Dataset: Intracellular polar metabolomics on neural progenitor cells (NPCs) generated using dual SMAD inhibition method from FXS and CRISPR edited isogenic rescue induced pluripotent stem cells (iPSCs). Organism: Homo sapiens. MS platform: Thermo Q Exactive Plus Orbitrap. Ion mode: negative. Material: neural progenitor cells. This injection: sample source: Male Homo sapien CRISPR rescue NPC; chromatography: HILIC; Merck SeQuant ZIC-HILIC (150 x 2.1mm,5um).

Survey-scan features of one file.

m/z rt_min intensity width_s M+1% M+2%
131.034 0.16 1.4e6 26 - -
94.979 0.20 8.3e6 16 - -
161.045 0.25 3.9e6 10 - -
94.979 0.42 8.8e6 9 - -
125.023 0.47 1.6e6 13 - -
133.051 0.59 9.4e5 9 - -
125.023 0.61 1.5e6 9 - -
134.046 0.64 1.2e7 25 - -
94.979 0.71 8.6e6 17 - -
161.045 0.73 4.0e6 38 - -
125.023 0.73 1.6e6 12 - -
116.927 0.83 2.4e6 17 - -
131.034 0.85 9.5e5 22 6 -
125.023 0.88 1.6e6 13 - -
107.035 0.90 6.3e6 69 - -
133.051 0.90 1.0e6 19 - -
113.023 0.95 9.0e5 33 - -
134.046 1.02 1.1e7 23 - -
154.946 1.02 1.5e6 63 - -
75.007 1.02 1.0e6 37 - -
94.979 1.12 8.3e6 12 - -
106.040 1.14 1.2e7 12 - -
161.045 1.14 3.9e6 36 - -
131.034 1.14 9.5e5 26 - -
75.007 1.21 1.0e6 10 - -
106.040 1.31 9.8e6 6 - -
94.979 1.31 8.0e6 7 - -
134.046 1.41 1.1e7 6 - -
106.040 1.45 1.1e7 10 - -
94.979 1.45 8.4e6 14 - -
125.023 1.48 1.6e6 30 - -
131.034 1.48 9.9e5 19 - -
106.040 1.57 1.0e7 6 - -
94.979 1.67 8.1e6 70 - -
161.045 1.69 3.7e6 6 - -
106.040 1.72 1.3e7 14 - -
133.051 1.72 1.0e6 6 - -
131.034 1.74 9.1e5 6 - -
773.535 1.77 2.9e6 9 43 17
747.520 1.79 1.7e6 9 55 -
485.283 1.79 4.7e6 8 32 -
421.227 1.79 3.3e6 7 22 3
473.283 1.79 1.4e6 7 30 6
885.551 1.81 2.3e6 10 51 -
786.531 1.81 1.6e6 10 55 -
788.546 1.81 1.1e6 14 47 13
883.536 1.81 1.0e6 10 52 -
339.200 1.82 2.9e6 8 20 4
311.169 1.84 1.0e7 7 19 5
325.184 1.84 8.4e6 7 19 4
297.153 1.84 4.1e6 7 17 4
265.148 1.84 2.2e6 7 14 4
131.034 1.84 1.4e6 13 - -
887.565 1.84 1.3e6 9 41 17
283.264 1.84 4.6e7 9 20 2
255.233 1.89 8.2e7 9 16 1
281.249 1.89 3.4e6 12 20 6
429.374 1.89 1.5e6 10 31 7
447.135 1.89 9.9e5 9 17 -
106.040 1.91 1.5e7 33 - -
134.046 1.91 1.1e7 14 - -
742.541 1.91 9.6e5 23 57 19
227.201 1.93 6.3e6 10 15 1
846.588 1.93 1.2e6 18 51 -
818.557 1.93 1.2e6 16 43 -
241.217 1.93 1.0e6 10 14 -
374.245 1.94 2.3e6 9 24 3
820.573 1.98 2.6e6 20 47 14
792.541 1.98 1.3e6 16 - -
199.170 2.00 2.2e6 10 16 -
205.159 2.00 1.4e6 11 14 -
134.046 2.03 1.1e7 7 - -
211.134 2.03 1.3e6 10 14 -
171.138 2.05 1.5e6 11 12 -
157.122 2.10 3.9e6 6 - -
478.294 2.12 9.5e5 10 25 -
133.051 2.12 8.8e5 9 - -
131.034 2.15 1.1e6 10 - -
177.091 2.17 1.1e6 10 11 -
143.107 2.19 3.4e6 7 8 -
107.035 2.29 6.9e6 93 - -
83.024 2.29 4.4e6 50 - -
91.029 2.29 2.1e6 33 - -
134.046 2.34 1.2e7 7 - -
161.045 2.34 3.9e6 10 - -
129.091 2.36 2.4e6 10 7 -
129.055 2.41 5.2e6 9 8 -
112.984 2.41 2.4e6 9 - -
160.896 2.43 4.2e6 4 - -
162.893 2.43 4.2e6 4 - -
109.039 2.43 3.0e6 115 - -
115.075 2.43 2.1e6 7 6 -
133.051 2.43 1.0e6 19 - -
131.035 2.43 9.2e5 10 - -
136.051 2.43 8.9e5 49 - -
160.896 2.48 6.5e6 9 3 102
164.890 2.48 2.2e6 11 - -
116.906 2.50 2.2e7 11 1 102
134.046 2.50 1.1e7 9 - -
120.900 2.50 7.6e6 11 1 11
161.045 2.50 4.1e6 9 - -
135.044 2.53 6.0e6 23 8 -
125.023 2.55 1.8e6 86 - -
113.023 2.55 9.4e5 158 - -
134.046 2.62 1.1e7 16 - -
161.045 2.62 4.2e6 49 - -
106.040 2.65 1.2e7 16 - -
91.029 2.65 1.7e6 27 - -
133.051 2.65 1.1e6 20 - -
131.034 2.69 1.1e6 31 - -
454.318 2.72 2.2e6 22 26 5
94.979 2.81 7.8e6 13 - -
98.948 2.91 9.4e5 7 - -
134.046 2.96 1.1e7 9 - -
101.060 2.96 2.6e6 21 6 -
190.054 3.03 4.1e6 29 - -
134.046 3.07 1.1e7 6 - -
94.979 3.07 8.1e6 10 - -
121.028 3.07 2.4e6 19 7 -
126.935 3.10 4.6e6 4 - -
128.932 3.10 3.1e6 4 - -
353.049 3.15 1.2e6 13 23 -
126.935 3.19 2.0e7 9 2 68
82.945 3.19 7.5e6 9 1 72
130.929 3.19 2.5e6 11 - -
134.046 3.24 1.0e7 10 - -
82.945 3.24 7.0e6 10 - -
94.979 3.27 8.6e6 6 - -
176.038 3.36 1.2e6 20 - -
220.028 3.41 2.6e6 16 8 1
154.946 3.43 1.6e6 46 - -
94.979 3.58 8.7e6 6 - -
134.046 3.60 1.0e7 23 - -
161.045 3.60 4.3e6 37 - -
94.979 3.67 8.6e6 7 - -
106.040 3.72 1.3e7 29 - -
168.066 3.72 2.3e6 14 - -
131.034 3.72 1.1e6 89 8 -
133.051 3.72 9.8e5 10 - -
125.023 3.74 1.6e6 47 - -
191.082 3.74 1.3e6 22 - -
106.040 3.77 8.3e6 6 - -
94.979 3.84 8.9e6 16 - -
106.040 3.86 9.7e6 6 - -
162.022 3.94 1.9e6 9 - -
75.007 3.94 9.5e5 16 - -
162.022 4.01 2.3e6 7 7 5
154.946 4.01 1.9e6 47 - -
192.033 4.01 1.1e6 19 - -
94.979 4.03 9.1e6 7 - -
125.023 4.06 1.5e6 16 - -
172.957 4.10 4.4e6 82 - -
134.046 4.15 9.3e6 17 - -
161.045 4.15 4.2e6 22 - -
94.979 4.20 9.6e6 17 - -
87.007 4.22 1.6e6 20 4 -
132.011 4.25 1.1e6 14 - -
92.974 4.27 4.6e6 13 2 38
75.007 4.27 1.1e6 9 - -
107.035 4.30 7.3e6 42 - -
91.029 4.30 1.6e6 68 - -
133.051 4.30 9.2e5 23 - -
131.034 4.32 1.4e6 13 - -
161.045 4.39 4.1e6 7 - -
91.029 4.39 1.2e6 6 - -
94.979 4.44 8.9e6 7 - -
88.039 4.44 2.4e6 21 - -
218.103 4.46 9.2e7 24 10 1
134.046 4.49 1.0e7 14 - -
437.214 4.49 7.6e6 20 21 4
146.081 4.49 1.4e6 24 - -
208.976 4.49 9.5e5 13 5 -
131.034 4.53 1.1e6 21 - -
82.953 4.58 9.2e5 13 - -
392.069 4.66 1.2e6 33 17 7
130.050 4.68 1.4e6 20 7 -
106.040 4.72 1.5e7 16 - -
107.035 4.72 8.3e6 29 - -
91.029 4.72 2.2e6 21 - -
121.051 4.72 1.7e6 34 - -
157.051 4.72 1.5e6 7 - -
134.035 4.72 1.4e6 7 5 -
133.051 4.72 1.3e6 7 7 -
136.050 4.72 1.2e6 7 - -
159.067 4.72 1.1e6 7 - -
82.040 4.72 9.8e5 7 - -
121.040 4.72 8.9e5 56 - -
94.979 4.77 1.2e7 4 - -
216.087 4.80 1.3e6 21 10 -
113.023 4.82 8.7e5 73 - -
94.979 4.84 1.2e7 4 - -
134.046 4.84 9.9e6 13 - -
164.071 4.84 8.5e6 13 10 -
131.034 4.89 1.5e6 39 7 -
118.040 4.91 1.4e6 14 8 -
133.051 4.91 1.0e6 7 - -
94.979 4.96 1.4e7 10 - -
89.023 4.99 8.4e6 6 - -
232.924 4.99 1.4e6 27 - -
91.029 4.99 1.3e6 4 - -
